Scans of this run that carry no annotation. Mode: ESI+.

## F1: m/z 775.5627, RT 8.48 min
BEGIN PEAKS
{184.072, 296}
{185.071, 51}
{200.097, 45}
{341.292, 39}
{377.258, 88}
{378.268, 41}
{379.277, 52}
{419.213, 75}
{419.273, 1000}
{420.272, 210}
END PEAKS

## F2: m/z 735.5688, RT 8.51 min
BEGIN PEAKS
{184.070, 479}
{350.307, 36}
{351.300, 40}
{377.263, 555}
{378.227, 28}
{378.273, 102}
{379.279, 1000}
{380.282, 195}
{381.283, 53}
{405.292, 113}
END PEAKS

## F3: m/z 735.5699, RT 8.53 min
BEGIN PEAKS
{184.072, 476}
{185.071, 35}
{235.992, 30}
{377.264, 621}
{378.270, 198}
{379.279, 1000}
{380.283, 230}
{381.281, 67}
{405.294, 28}
{438.312, 23}
END PEAKS

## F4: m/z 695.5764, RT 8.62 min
BEGIN PEAKS
{114.057, 57}
{133.079, 53}
{184.071, 56}
{339.284, 855}
{340.283, 283}
{377.264, 457}
{378.271, 113}
{379.281, 1000}
{380.284, 206}
{381.285, 76}
END PEAKS

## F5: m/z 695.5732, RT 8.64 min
BEGIN PEAKS
{184.069, 85}
{210.145, 65}
{309.275, 84}
{339.285, 722}
{340.289, 134}
{367.281, 66}
{377.263, 508}
{378.266, 80}
{379.277, 1000}
{380.283, 367}
END PEAKS

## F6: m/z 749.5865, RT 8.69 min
BEGIN PEAKS
{184.071, 523}
{337.277, 43}
{339.296, 64}
{377.260, 515}
{378.272, 105}
{379.279, 683}
{380.282, 158}
{393.294, 1000}
{394.302, 249}
{395.273, 98}
END PEAKS

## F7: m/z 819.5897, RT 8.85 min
BEGIN PEAKS
{184.073, 266}
{185.077, 31}
{191.076, 17}
{311.249, 20}
{337.277, 89}
{339.242, 21}
{421.290, 1000}
{422.293, 196}
{423.306, 24}
{520.488, 34}
END PEAKS

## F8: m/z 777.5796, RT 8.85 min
BEGIN PEAKS
{184.071, 251}
{215.185, 30}
{377.266, 200}
{378.265, 42}
{379.276, 113}
{380.280, 30}
{421.292, 1000}
{422.256, 34}
{422.294, 208}
{423.296, 38}
END PEAKS

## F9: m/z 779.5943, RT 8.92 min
BEGIN PEAKS
{184.071, 88}
{377.264, 19}
{379.281, 48}
{381.293, 155}
{382.297, 37}
{421.194, 19}
{421.288, 1000}
{422.295, 236}
{423.300, 18}
{423.356, 16}
END PEAKS

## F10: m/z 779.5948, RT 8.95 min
BEGIN PEAKS
{116.072, 35}
{184.073, 253}
{283.993, 38}
{339.280, 40}
{379.280, 74}
{381.292, 156}
{382.297, 50}
{421.289, 1000}
{422.296, 492}
{423.294, 49}
END PEAKS

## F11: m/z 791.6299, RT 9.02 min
BEGIN PEAKS
{184.073, 1000}
{185.077, 105}
{186.077, 47}
{216.059, 89}
{265.247, 41}
{407.310, 428}
{408.311, 62}
{438.295, 41}
{603.535, 36}
{605.555, 72}
END PEAKS

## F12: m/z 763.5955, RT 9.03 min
BEGIN PEAKS
{98.982, 34}
{184.073, 1000}
{325.009, 33}
{377.266, 133}
{379.281, 150}
{380.281, 51}
{381.294, 54}
{407.312, 640}
{408.317, 122}
{577.506, 34}
END PEAKS

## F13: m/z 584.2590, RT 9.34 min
BEGIN PEAKS
{227.116, 60}
{269.101, 33}
{271.105, 46}
{271.141, 39}
{286.129, 243}
{287.133, 47}
{299.137, 1000}
{300.142, 196}
{397.365, 34}
{584.257, 25}
END PEAKS

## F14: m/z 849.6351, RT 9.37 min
BEGIN PEAKS
{184.073, 221}
{185.081, 80}
{337.252, 89}
{338.286, 59}
{423.300, 502}
{424.308, 99}
{425.314, 69}
{449.316, 1000}
{450.325, 253}
{452.331, 82}
END PEAKS

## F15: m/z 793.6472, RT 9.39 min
BEGIN PEAKS
{149.125, 22}
{184.070, 133}
{367.316, 338}
{368.324, 84}
{449.322, 1000}
{450.323, 336}
{451.326, 54}
{452.312, 33}
{603.512, 24}
{605.549, 36}
END PEAKS

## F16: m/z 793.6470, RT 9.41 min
BEGIN PEAKS
{184.073, 107}
{351.127, 29}
{352.265, 37}
{367.268, 31}
{367.315, 379}
{368.323, 57}
{447.278, 31}
{449.319, 1000}
{450.320, 238}
{451.324, 89}
END PEAKS

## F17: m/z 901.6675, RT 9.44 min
BEGIN PEAKS
{184.074, 92}
{245.123, 55}
{267.995, 96}
{283.995, 96}
{449.320, 422}
{450.338, 52}
{475.336, 1000}
{476.341, 342}
{477.331, 60}
{560.229, 47}
END PEAKS

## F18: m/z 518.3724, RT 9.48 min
BEGIN PEAKS
{249.068, 103}
{305.127, 180}
{306.138, 49}
{361.189, 1000}
{362.195, 221}
{417.253, 297}
{418.261, 60}
{419.255, 40}
{473.319, 76}
{474.314, 65}
END PEAKS

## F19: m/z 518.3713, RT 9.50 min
BEGIN PEAKS
{139.060, 50}
{147.118, 58}
{184.065, 56}
{249.075, 65}
{305.130, 314}
{306.131, 56}
{361.189, 1000}
{362.196, 310}
{417.256, 349}
{473.303, 83}
END PEAKS

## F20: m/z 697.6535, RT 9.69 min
BEGIN PEAKS
{149.137, 26}
{184.071, 661}
{211.032, 26}
{283.293, 33}
{339.288, 30}
{358.267, 34}
{360.186, 43}
{360.321, 1000}
{361.327, 166}
{361.372, 34}
END PEAKS

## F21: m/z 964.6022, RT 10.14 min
BEGIN PEAKS
{337.277, 520}
{338.273, 690}
{339.274, 267}
{420.342, 99}
{601.504, 124}
{618.500, 132}
{619.524, 228}
{620.511, 124}
{683.352, 99}
{964.609, 1000}
END PEAKS

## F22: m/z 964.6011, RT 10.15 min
BEGIN PEAKS
{337.270, 311}
{338.276, 270}
{339.278, 119}
{340.285, 75}
{601.519, 66}
{617.507, 58}
{618.527, 69}
{619.514, 132}
{683.331, 59}
{964.596, 1000}
END PEAKS

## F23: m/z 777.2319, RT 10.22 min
BEGIN PEAKS
{223.061, 353}
{285.009, 204}
{299.062, 724}
{301.056, 195}
{355.069, 1000}
{356.068, 544}
{357.064, 233}
{359.027, 299}
{371.103, 327}
{429.086, 234}
END PEAKS

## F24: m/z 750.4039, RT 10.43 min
BEGIN PEAKS
{117.093, 43}
{184.069, 100}
{709.286, 59}
{709.379, 1000}
{710.379, 470}
{711.248, 32}
{711.288, 36}
{711.380, 510}
{712.374, 102}
{713.399, 41}
END PEAKS

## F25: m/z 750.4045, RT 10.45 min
BEGIN PEAKS
{184.071, 52}
{385.269, 31}
{709.257, 42}
{709.378, 1000}
{710.177, 24}
{710.254, 27}
{710.379, 345}
{711.379, 392}
{712.384, 167}
{713.378, 37}
END PEAKS

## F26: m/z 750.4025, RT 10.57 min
BEGIN PEAKS
{693.348, 16}
{709.206, 18}
{709.378, 1000}
{710.379, 508}
{711.249, 15}
{711.304, 31}
{711.376, 537}
{712.381, 157}
{713.377, 34}
END PEAKS

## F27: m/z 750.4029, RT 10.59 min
BEGIN PEAKS
{184.076, 12}
{693.347, 16}
{709.216, 10}
{709.378, 1000}
{710.381, 435}
{711.379, 488}
{712.379, 134}
{713.377, 28}
{750.406, 12}
END PEAKS

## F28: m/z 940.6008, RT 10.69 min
BEGIN PEAKS
{263.242, 81}
{313.272, 138}
{314.276, 328}
{337.273, 279}
{338.271, 118}
{339.273, 172}
{572.885, 79}
{576.496, 84}
{576.533, 100}
{940.599, 1000}
END PEAKS

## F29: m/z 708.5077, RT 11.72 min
BEGIN PEAKS
{495.260, 579}
{496.265, 158}
{551.280, 217}
{551.326, 1000}
{552.327, 313}
{553.335, 167}
{607.388, 920}
{608.394, 331}
{663.452, 615}
{664.447, 299}
END PEAKS

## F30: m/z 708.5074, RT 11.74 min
BEGIN PEAKS
{495.263, 706}
{496.267, 265}
{551.324, 1000}
{552.329, 390}
{553.337, 73}
{607.388, 898}
{608.388, 318}
{609.394, 83}
{663.447, 647}
{664.450, 262}
END PEAKS

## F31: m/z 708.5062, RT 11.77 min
BEGIN PEAKS
{495.262, 617}
{496.264, 187}
{551.324, 942}
{552.328, 339}
{607.387, 1000}
{608.390, 399}
{609.397, 100}
{663.450, 692}
{664.451, 317}
{665.455, 84}
END PEAKS

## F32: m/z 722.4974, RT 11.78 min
BEGIN PEAKS
{495.256, 84}
{551.320, 165}
{607.375, 121}
{608.385, 83}
{639.482, 149}
{640.486, 101}
{663.451, 112}
{664.439, 53}
{685.433, 1000}
{686.435, 82}
END PEAKS

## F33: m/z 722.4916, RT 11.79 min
BEGIN PEAKS
{495.258, 202}
{496.272, 54}
{551.272, 56}
{551.316, 172}
{607.388, 213}
{639.488, 66}
{640.489, 63}
{663.457, 111}
{685.433, 1000}
{686.407, 68}
END PEAKS

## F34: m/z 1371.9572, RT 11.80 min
BEGIN PEAKS
{607.378, 32}
{663.456, 134}
{664.444, 32}
{664.487, 70}
{708.214, 36}
{708.509, 1000}
{709.345, 29}
{709.513, 347}
{710.516, 135}
END PEAKS

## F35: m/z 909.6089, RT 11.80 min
BEGIN PEAKS
{80.945, 48}
{124.087, 407}
{225.080, 49}
{247.165, 1000}
{248.167, 203}
{639.537, 58}
{640.508, 50}
{663.389, 52}
{685.423, 77}
{686.410, 57}
END PEAKS

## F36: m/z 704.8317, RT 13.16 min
BEGIN PEAKS
{99.079, 108}
{175.129, 78}
{184.075, 1000}
{185.077, 126}
{234.176, 73}
{280.272, 69}
{338.282, 76}
{447.290, 62}
{505.318, 90}
{702.566, 66}
END PEAKS

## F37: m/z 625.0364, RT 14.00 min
BEGIN PEAKS
{393.965, 29}
{413.976, 20}
{455.986, 32}
{475.995, 36}
{477.987, 58}
{540.007, 146}
{541.008, 36}
{558.017, 49}
{622.028, 1000}
{623.029, 258}
END PEAKS

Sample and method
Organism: Mus musculus
Instrument: maXis
Preparation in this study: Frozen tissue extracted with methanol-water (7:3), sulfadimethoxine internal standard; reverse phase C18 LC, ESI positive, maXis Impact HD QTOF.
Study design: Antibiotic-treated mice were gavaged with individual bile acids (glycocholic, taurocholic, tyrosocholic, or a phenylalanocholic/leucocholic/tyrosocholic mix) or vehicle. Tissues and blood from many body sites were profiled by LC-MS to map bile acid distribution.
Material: stomach
Method: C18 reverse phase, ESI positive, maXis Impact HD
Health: healthy
Extract: methanol-water (7:3)
Background: antibiotic treated (ampicillin, vancomycin, neomycin, metronidazole)
Treatment: gavage of Tyrosocholic acid
Title: Antibiotic Mice All Tissue
MassIVE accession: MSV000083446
